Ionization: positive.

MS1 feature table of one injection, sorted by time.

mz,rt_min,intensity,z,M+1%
1092.415,7.15,4.2e1,1,45
135.117,7.15,3.7e1,-,-
488.307,7.15,2.7e1,-,-
663.349,7.15,1.7e1,-,-
603.387,7.16,6.5e1,1,52
235.164,7.16,6.3e1,-,-
267.061,7.16,4.8e1,-,-
1091.397,7.16,3.5e1,-,-
366.133,7.16,2.3e1,-,-
764.247,7.16,1.3e1,-,-
159.119,7.17,6.4e1,-,-
708.318,7.17,6.2e1,-,-
346.240,7.17,6.1e1,-,-
311.211,7.17,5.7e1,-,-
706.320,7.17,3.8e1,-,-
133.104,7.17,3.7e1,-,-
695.341,7.17,2.7e1,-,-
399.176,7.17,1.8e1,-,-
1095.441,7.17,1.5e1,-,-
307.076,7.18,5.0e1,-,-
151.113,7.18,1.5e1,-,-
558.133,7.19,2.1e1,-,-
963.362,7.19,1.9e1,-,-
130.009,7.20,1.3e1,-,-
497.113,7.20,7.6e1,-,-
297.213,7.22,3.3e1,-,-
549.104,7.27,1.8e1,1,50
169.975,7.27,1.3e1,-,-
100.515,7.29,1.4e1,-,-
141.962,7.30,3.4e1,1,17
111.988,7.30,2.2e1,-,-
102.013,7.31,1.3e1,-,-
130.971,7.31,6.0e1,-,-
186.957,7.31,4.6e1,-,-
158.006,7.31,3.7e1,-,-
130.009,7.32,2.0e1,-,-
110.023,7.35,2.3e1,-,-
130.013,7.37,1.5e1,-,-
139.994,7.38,1.8e1,-,-
115.968,7.42,1.6e1,-,-
169.979,7.42,1.5e1,-,-
111.989,7.42,2.1e1,-,-
110.021,7.43,2.2e1,-,-
145.936,7.45,1.3e1,-,-
130.009,7.46,1.9e1,-,-
156.968,7.47,1.4e1,-,-
112.020,7.48,3.5e1,1,14
115.972,7.48,2.3e1,-,-
100.512,7.48,2.2e1,-,-
323.068,7.50,4.4e1,-,-
147.117,7.51,5.0e1,-,-
186.955,7.51,3.8e1,-,-
130.013,7.51,1.9e1,-,-
285.055,7.52,2.1e1,-,-
183.138,7.53,1.6e1,-,-
324.073,7.53,1.5e1,-,-
612.255,7.54,5.9e1,-,-
615.261,7.54,1.8e1,-,-
583.298,7.55,2.1e1,-,-
613.260,7.56,6.3e1,-,-
267.059,7.56,4.4e1,-,-
125.100,7.56,1.7e1,-,-
365.159,7.56,1.7e1,-,-
626.426,7.56,1.5e1,-,-
362.275,7.57,6.7e1,-,-
481.290,7.57,4.8e1,-,-
259.198,7.57,3.8e1,-,-
607.422,7.57,2.8e1,-,-
150.141,7.57,2.3e1,-,-
121.107,7.57,1.7e1,-,-
159.118,7.58,7.1e1,-,-
596.259,7.58,4.0e1,-,-
171.100,7.58,3.2e1,-,-
710.343,7.58,2.6e1,-,-
308.073,7.58,2.4e1,-,-
1045.560,7.58,2.0e1,-,-
178.133,7.58,1.5e1,-,-
160.115,7.58,1.4e1,-,-
348.263,7.59,6.4e1,-,-
196.140,7.59,6.2e1,-,-
369.185,7.59,4.9e1,-,-
489.333,7.59,4.8e1,-,-
1097.463,7.59,4.5e1,1,78
389.138,7.59,3.2e1,-,-
313.228,7.59,3.1e1,-,-
151.113,7.59,2.8e1,-,-
883.407,7.59,2.3e1,-,-
723.360,7.59,1.7e1,-,-
427.160,7.59,1.6e1,-,-
283.237,7.59,1.5e1,-,-
167.144,7.59,3.8e1,-,-
257.219,7.59,2.7e1,-,-
851.486,7.59,2.3e1,-,-
607.409,7.60,2.6e1,-,-
158.006,7.60,2.2e1,-,-
388.161,7.60,2.1e1,-,-
111.086,7.60,1.6e1,-,-
241.189,7.60,1.5e1,-,-
1102.464,7.60,1.5e1,-,-
115.972,7.61,1.7e1,-,-
722.352,7.62,2.3e1,-,-
253.064,7.62,1.9e1,-,-
1101.475,7.62,1.8e1,-,-
596.271,7.63,2.9e1,-,-
713.343,7.64,3.7e1,-,-
583.300,7.65,1.4e1,-,-
107.093,7.66,1.7e1,-,-
133.104,7.68,5.1e1,-,-
267.100,7.68,4.7e1,-,-
237.138,7.68,4.7e1,-,-
273.078,7.68,4.4e1,-,-
269.163,7.68,2.9e1,-,-
105.075,7.68,2.8e1,-,-
496.185,7.68,2.7e1,-,-
162.138,7.69,7.3e1,-,-
135.120,7.69,5.1e1,-,-
215.155,7.69,2.3e1,-,-
119.090,7.70,5.0e1,-,-
137.135,7.70,4.2e1,1,15
121.106,7.70,3.6e1,-,-
749.237,7.70,3.4e1,-,-
141.965,7.70,3.0e1,-,-
750.257,7.70,2.9e1,-,-
452.200,7.70,2.5e1,-,-
484.216,7.70,5.7e1,-,-
280.081,7.72,2.2e1,-,-
139.991,7.73,1.4e1,-,-
115.970,7.75,1.4e1,-,-
171.992,7.75,1.7e1,-,-
141.964,7.77,4.0e1,1,15
158.002,7.77,3.1e1,-,-
130.012,7.78,2.1e1,-,-
113.969,7.80,6.1e1,-,-
100.515,7.81,2.0e1,-,-
186.953,7.84,4.3e1,-,-
115.968,7.84,2.1e1,-,-
159.965,7.84,1.5e1,-,-
100.512,7.85,1.5e1,-,-
141.965,7.87,3.8e1,-,-
682.233,7.88,2.8e1,-,-
283.229,7.90,3.9e1,-,-
505.254,7.90,3.6e1,-,-
639.205,7.91,7.4e1,-,-
679.222,7.91,3.2e1,-,-
311.205,7.91,1.5e1,-,-
524.234,7.92,1.9e1,-,-
257.220,7.92,7.0e1,1,29
299.220,7.92,3.1e1,-,-
684.218,7.92,2.0e1,-,-
655.230,7.93,1.5e1,-,-
607.274,7.94,7.1e1,-,-
111.991,7.94,2.3e1,-,-
186.962,7.95,3.4e1,-,-
566.263,7.95,1.9e1,-,-
547.259,7.96,3.4e1,-,-
532.256,7.96,2.8e1,-,-
299.229,7.96,2.4e1,-,-
640.202,7.96,2.0e1,-,-
602.318,7.97,3.6e1,-,-
158.003,7.98,3.2e1,-,-
680.227,7.98,2.7e1,-,-
115.972,7.99,1.8e1,-,-
128.955,8.00,4.7e1,-,-
302.249,8.00,2.1e1,-,-
145.937,8.01,1.3e1,-,-
112.021,8.04,3.8e1,-,-
158.005,8.05,3.1e1,-,-
186.956,8.08,5.4e1,-,-
128.955,8.08,4.6e1,-,-
154.990,8.08,2.1e1,-,-
130.012,8.10,2.3e1,-,-
115.969,8.12,1.9e1,-,-
149.027,8.12,1.7e1,-,-
158.003,8.13,3.1e1,-,-
100.515,8.14,1.9e1,-,-
111.523,8.17,1.4e1,-,-
111.989,8.19,2.4e1,-,-
112.964,8.20,1.4e1,-,-
130.970,8.21,6.7e1,-,-
110.023,8.21,2.8e1,-,-
171.992,8.21,1.5e1,-,-
169.981,8.21,1.5e1,-,-
250.179,8.22,1.6e1,-,-
169.977,8.27,1.7e1,-,-
141.967,8.29,4.8e1,-,-
154.998,8.29,1.7e1,-,-
228.193,8.30,5.9e1,-,-
250.175,8.31,2.2e1,-,-
141.963,8.32,4.2e1,-,-
154.986,8.32,2.1e1,-,-
139.991,8.33,1.9e1,-,-
111.987,8.35,1.9e1,-,-
115.969,8.36,2.0e1,-,-
186.957,8.39,4.0e1,-,-
130.014,8.40,1.6e1,-,-
145.945,8.40,1.5e1,-,-
100.513,8.40,1.4e1,-,-
547.261,8.42,1.7e1,-,-
241.873,8.44,1.4e1,-,-
158.004,8.48,3.4e1,-,-
467.250,8.50,1.7e1,-,-
139.995,8.52,1.8e1,-,-
111.986,8.52,2.4e1,-,-
128.955,8.54,5.2e1,-,-
241.882,8.54,1.4e1,-,-
154.996,8.57,1.5e1,-,-
145.935,8.57,1.3e1,-,-
115.968,8.57,2.3e1,-,-
128.954,8.58,4.7e1,-,-
100.516,8.58,1.6e1,-,-
186.958,8.60,5.1e1,-,-
169.979,8.60,2.1e1,-,-
265.100,8.63,3.1e1,-,-
110.022,8.63,2.9e1,-,-
171.993,8.64,1.9e1,-,-
111.524,8.66,1.5e1,-,-
102.018,8.68,1.4e1,-,-
139.989,8.70,2.2e1,-,-
100.515,8.71,1.9e1,-,-
159.970,8.71,1.5e1,-,-
141.965,8.72,4.4e1,-,-
130.012,8.72,2.1e1,-,-
112.018,8.73,3.8e1,-,-
128.954,8.76,6.1e1,-,-
169.982,8.76,1.5e1,-,-
112.020,8.77,4.2e1,-,-
241.882,8.77,1.6e1,-,-
141.960,8.80,4.4e1,-,-
154.991,8.81,2.0e1,-,-
158.006,8.82,3.3e1,-,-
182.978,8.82,2.1e1,-,-
171.997,8.84,1.4e1,-,-
115.971,8.85,2.0e1,-,-
467.247,8.86,1.3e1,-,-
186.955,8.87,4.6e1,-,-
130.011,8.87,1.5e1,-,-
111.988,8.90,2.2e1,-,-
159.962,8.91,1.4e1,-,-
128.956,8.94,5.1e1,-,-
110.023,8.94,2.9e1,-,-
141.964,8.95,4.3e1,-,-
113.969,8.96,6.6e1,-,-
111.527,8.96,1.7e1,-,-
275.194,8.97,2.2e1,-,-
169.981,8.97,1.6e1,-,-
171.998,8.98,1.4e1,-,-
112.019,9.00,4.5e1,-,-
102.018,9.00,2.2e1,-,-
143.963,9.02,1.4e1,-,-
337.252,9.03,1.4e1,-,-
410.144,9.04,5.9e1,-,-
130.973,9.04,5.3e1,-,-
100.513,9.04,1.7e1,-,-
486.068,9.05,4.2e1,-,-
405.196,9.05,3.9e1,-,-
488.228,9.05,2.7e1,-,-
795.277,9.06,7.2e1,-,-
419.208,9.06,5.4e1,-,-
281.092,9.06,4.6e1,-,-
475.236,9.06,3.3e1,-,-
115.972,9.06,2.0e1,-,-
145.938,9.06,1.4e1,-,-
267.116,9.07,7.1e1,-,-
790.322,9.07,6.4e1,1,57
425.115,9.07,5.1e1,-,-
487.077,9.07,2.6e1,-,-
796.292,9.07,3.9e1,-,-
486.077,9.07,3.7e1,-,-
130.010,9.07,1.9e1,-,-
466.196,9.08,6.7e1,-,-
158.002,9.09,3.0e1,-,-
147.070,9.09,1.7e1,-,-
182.968,9.09,1.5e1,-,-
169.981,9.12,2.1e1,-,-
111.983,9.12,1.4e1,-,-
466.191,9.14,5.1e1,-,-
141.963,9.14,4.3e1,-,-
130.971,9.15,5.3e1,-,-
425.122,9.15,4.8e1,1,36
111.521,9.15,1.4e1,-,-
281.097,9.16,3.2e1,-,-
100.516,9.16,1.5e1,-,-
489.229,9.16,1.4e1,-,-
121.069,9.17,7.2e1,-,-
489.073,9.18,1.5e1,-,-
410.150,9.18,4.1e1,-,-
281.090,9.19,3.6e1,-,-
369.156,9.19,2.9e1,-,-
488.244,9.19,2.4e1,-,-
433.219,9.20,6.5e1,1,25
267.115,9.20,6.0e1,-,-
790.320,9.20,5.8e1,-,-
277.168,9.20,1.4e1,-,-
169.976,9.21,2.0e1,-,-
366.026,9.21,1.5e1,-,-
130.013,9.22,2.4e1,-,-
288.278,9.27,2.9e1,-,-
143.964,9.27,1.5e1,-,-
130.011,9.28,1.7e1,-,-
186.954,9.31,4.2e1,-,-
111.524,9.31,2.0e1,-,-
241.879,9.34,1.8e1,-,-
165.985,9.35,1.5e1,-,-
112.521,9.36,1.4e1,-,-
130.014,9.38,2.0e1,-,-
418.210,9.38,1.7e1,-,-
100.514,9.45,2.3e1,-,-
115.969,9.45,1.3e1,-,-
139.994,9.45,2.7e1,-,-
154.990,9.45,1.9e1,-,-
186.956,9.48,4.2e1,-,-
141.003,9.48,1.4e1,-,-
128.957,9.50,4.3e1,-,-
158.006,9.50,3.6e1,-,-
111.523,9.52,1.5e1,-,-
169.981,9.55,1.5e1,-,-
184.985,9.56,1.6e1,-,-
115.969,9.58,2.3e1,-,-
139.989,9.58,2.2e1,-,-
111.528,9.58,1.5e1,-,-
111.523,9.62,1.5e1,-,-
169.986,9.64,1.5e1,-,-
953.229,9.67,1.8e1,-,-
158.009,9.67,2.7e1,-,-
100.512,9.67,2.2e1,-,-
154.991,9.67,1.6e1,-,-
128.954,9.68,4.5e1,-,-
944.031,9.68,1.7e1,-,-
186.960,9.69,4.6e1,-,-
943.422,9.69,1.6e1,-,-
943.642,9.71,2.0e1,-,-
1191.038,9.71,1.6e1,-,-
1179.565,9.72,2.8e1,-,-
110.025,9.73,2.3e1,-,-
1179.794,9.73,1.8e1,-,-
130.010,9.74,1.6e1,-,-
953.437,9.75,2.2e1,-,-
1179.023,9.76,2.1e1,2,119
1191.284,9.79,1.7e1,2,82
1192.073,9.80,1.6e1,-,-
944.014,9.80,1.3e1,-,-
183.082,9.82,3.4e1,-,-
944.430,9.83,1.5e1,-,-
141.963,9.85,4.2e1,-,-
186.962,9.89,3.9e1,-,-
169.978,9.89,1.6e1,-,-
115.973,9.89,1.6e1,-,-
143.965,9.89,1.9e1,-,-
100.514,9.91,2.4e1,-,-
1179.293,9.91,2.1e1,-,-
1179.542,9.91,2.1e1,-,-
953.030,9.91,1.7e1,-,-
159.970,9.91,1.5e1,-,-
1191.760,9.92,1.5e1,-,-
154.992,9.93,1.8e1,-,-
943.841,9.93,1.7e1,-,-
141.963,9.94,3.3e1,-,-
387.189,9.94,1.6e1,-,-
158.007,9.94,3.0e1,-,-
112.021,9.95,5.5e1,-,-
130.971,9.95,4.4e1,-,-
186.958,9.95,3.3e1,-,-
100.516,9.95,1.7e1,-,-
111.525,9.97,1.8e1,-,-
415.193,9.99,4.8e1,-,-
130.015,10.00,1.7e1,-,-
460.245,10.00,5.0e1,-,-
139.988,10.01,1.8e1,-,-
318.293,10.02,3.3e1,-,-
113.019,10.02,1.4e1,-,-
446.232,10.03,3.1e1,1,45
169.977,10.03,1.5e1,-,-
415.197,10.05,5.1e1,-,-
128.959,10.05,4.0e1,-,-
158.004,10.06,3.1e1,-,-
141.964,10.07,4.2e1,-,-
113.971,10.08,4.6e1,-,-
360.288,10.08,2.0e1,-,-
241.881,10.08,1.4e1,-,-
318.291,10.09,2.9e1,-,-
110.023,10.10,3.0e1,-,-
415.190,10.11,3.5e1,-,-
130.969,10.13,3.1e1,-,-
169.982,10.16,1.3e1,-,-
415.197,10.17,3.3e1,-,-
115.970,10.17,2.8e1,-,-
130.973,10.18,4.2e1,-,-
100.513,10.18,2.6e1,-,-
143.959,10.18,1.8e1,-,-
128.955,10.19,3.4e1,-,-
318.287,10.19,2.7e1,-,-
111.989,10.19,1.7e1,-,-
346.281,10.21,6.2e1,-,-
360.298,10.22,4.5e1,-,-
695.367,10.22,3.5e1,-,-
366.134,10.22,2.8e1,-,-
677.328,10.22,2.7e1,-,-
135.121,10.22,2.2e1,-,-
367.638,10.22,1.7e1,-,-
347.293,10.22,1.6e1,-,-
